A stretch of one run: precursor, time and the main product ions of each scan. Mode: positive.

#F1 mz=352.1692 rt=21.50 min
strong (>30%): 138.049 352.170
medium (5-30%): 124.112 256.152
weak (<5%): 123.115 136.049 137.055 164.065 220.130

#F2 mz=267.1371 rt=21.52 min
strong (>30%): 219.139 221.154 267.136
medium (5-30%): 207.173 217.139 218.143 220.161 221.093 239.161 247.171 249.125 249.189
weak (<5%): 105.035 189.160

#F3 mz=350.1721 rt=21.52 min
strong (>30%): 136.054 350.174
medium (5-30%): 124.111 256.154
weak (<5%): 123.115 162.067 218.128 286.173

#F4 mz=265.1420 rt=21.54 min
strong (>30%): 217.140 219.156
medium (5-30%): 149.023 245.171 247.187
weak (<5%): 91.054 135.062 237.166

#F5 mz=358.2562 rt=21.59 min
strong (>30%): 358.258
medium (5-30%): 168.174 182.192 200.200
weak (<5%): 69.073 140.145 159.068 169.092 184.218 284.039 337.111

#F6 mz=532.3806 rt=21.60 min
strong (>30%): 277.215 403.228 515.350
medium (5-30%): 89.060 133.086 165.086 177.112 209.121 221.144 233.189 321.245 359.203 515.388 532.378

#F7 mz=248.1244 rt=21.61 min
strong (>30%): 162.951 246.176
medium (5-30%): 120.090 145.098 159.972 188.980
weak (<5%): 55.061 121.093

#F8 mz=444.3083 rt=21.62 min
strong (>30%): 199.070 299.158 399.246
medium (5-30%): 101.097 177.119 315.181 427.289 427.311
weak (<5%): 57.072 165.092 225.096

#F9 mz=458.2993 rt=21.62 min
strong (>30%): 60.058
medium (5-30%): 119.083 299.155
weak (<5%): 105.069 133.086

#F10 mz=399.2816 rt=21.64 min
strong (>30%): 199.073 299.161
medium (5-30%): 101.097 143.010
weak (<5%): 57.073 83.087 225.088 243.100

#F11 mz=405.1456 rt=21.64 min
strong (>30%): 105.071 113.060 141.091 142.093
medium (5-30%): 114.061 200.135 257.171 258.178 271.085 323.004 388.254 405.144
weak (<5%): 165.031 323.020

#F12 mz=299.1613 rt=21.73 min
strong (>30%): 283.047 299.160
medium (5-30%): 281.049
weak (<5%): 130.936 186.998 187.008 211.175 243.059 253.188 253.205 257.247 267.010 281.214 289.096

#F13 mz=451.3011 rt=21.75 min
strong (>30%): 255.215 273.222 345.243 451.301
medium (5-30%): 173.135 245.221 410.134 433.286 433.304
weak (<5%): 133.088 199.145 255.182 327.219 345.173

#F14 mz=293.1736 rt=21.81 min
strong (>30%): 237.110 293.172
medium (5-30%): 181.048 209.116
weak (<5%): 139.042 153.053 219.103 265.179 275.202

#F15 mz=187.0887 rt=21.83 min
strong (>30%): 98.975 128.951 141.958 145.954 155.103
medium (5-30%): 96.961 99.081 100.957 101.965 116.951 117.959 140.981 142.987 171.965

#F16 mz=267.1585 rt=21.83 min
strong (>30%): 161.095 203.104 219.140 221.155
medium (5-30%): 217.137 218.144 220.161 221.114 225.110 247.171 249.185
weak (<5%): 151.074 175.110 245.172

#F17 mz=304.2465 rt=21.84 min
strong (>30%): 111.116 218.869 235.100 235.109 259.066
medium (5-30%): 90.980 190.168 199.171 199.185 202.094 217.038 229.037 277.069

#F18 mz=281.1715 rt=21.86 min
strong (>30%): 281.173
medium (5-30%): 161.090
weak (<5%): 150.048 151.026 162.105 235.166 263.232 277.178

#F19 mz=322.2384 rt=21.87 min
strong (>30%): 188.014 234.018
medium (5-30%): 114.948 158.976 188.977 188.985 192.981 231.163 234.052 235.028 267.904 276.105 281.197 305.260

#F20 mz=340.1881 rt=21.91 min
strong (>30%): 299.163
medium (5-30%): 284.150 294.132
weak (<5%): 208.938 274.158 283.144 317.083

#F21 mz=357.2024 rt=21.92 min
strong (>30%): 299.157 357.200
medium (5-30%): 115.038 143.096 175.151 216.124 216.141 221.166 252.969 257.254 268.985 270.035 284.148 340.206

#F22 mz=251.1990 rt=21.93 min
strong (>30%): 139.038 149.023 191.178 217.138 219.157 251.197
medium (5-30%): 121.028 177.054 178.102 181.064 233.125 233.136 233.179 233.194

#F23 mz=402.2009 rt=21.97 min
strong (>30%): 60.058
medium (5-30%): 141.095 283.255 295.104 361.045 361.083 361.168 384.257
weak (<5%): 60.079 136.048 356.061 361.199

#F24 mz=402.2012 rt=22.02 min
strong (>30%): 60.058
medium (5-30%): 356.078
weak (<5%): 361.182 361.199 402.201

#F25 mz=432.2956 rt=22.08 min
strong (>30%): 113.060 119.085
medium (5-30%): 163.077 414.082

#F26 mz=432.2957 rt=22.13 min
strong (>30%): 113.059 221.135

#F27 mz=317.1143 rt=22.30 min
strong (>30%): 103.081 189.126 229.211 261.141 264.016 271.259

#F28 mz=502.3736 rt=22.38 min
strong (>30%): 359.208 485.348
medium (5-30%): 89.062 121.064 133.084 165.088 177.105 209.125 247.199 253.144 291.225 291.241 315.177 410.163

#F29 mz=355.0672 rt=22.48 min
strong (>30%): 266.998 355.070
weak (<5%): 73.047 107.073 119.084 183.103 231.080 281.045 299.142 309.082 339.044

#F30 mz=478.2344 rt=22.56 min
strong (>30%): 119.084 433.176
medium (5-30%): 299.106 433.212 437.194 478.228
weak (<5%): 432.160

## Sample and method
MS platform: TripleTOF 5600
Preparation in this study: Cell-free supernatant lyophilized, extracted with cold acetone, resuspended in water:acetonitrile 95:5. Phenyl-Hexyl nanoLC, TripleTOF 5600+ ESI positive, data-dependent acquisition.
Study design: Aspergillus sydowii was grown at optimal (1 M) and saturated (5.13 M) NaCl to study the metabolome under hypersaline stress. Culture supernatants were compared with their matching salt media controls without the fungus.
Sample: run type: pooled QC; method: TripleTOF 5600+ positive, Phenyl-Hexyl nanoLC
Dataset: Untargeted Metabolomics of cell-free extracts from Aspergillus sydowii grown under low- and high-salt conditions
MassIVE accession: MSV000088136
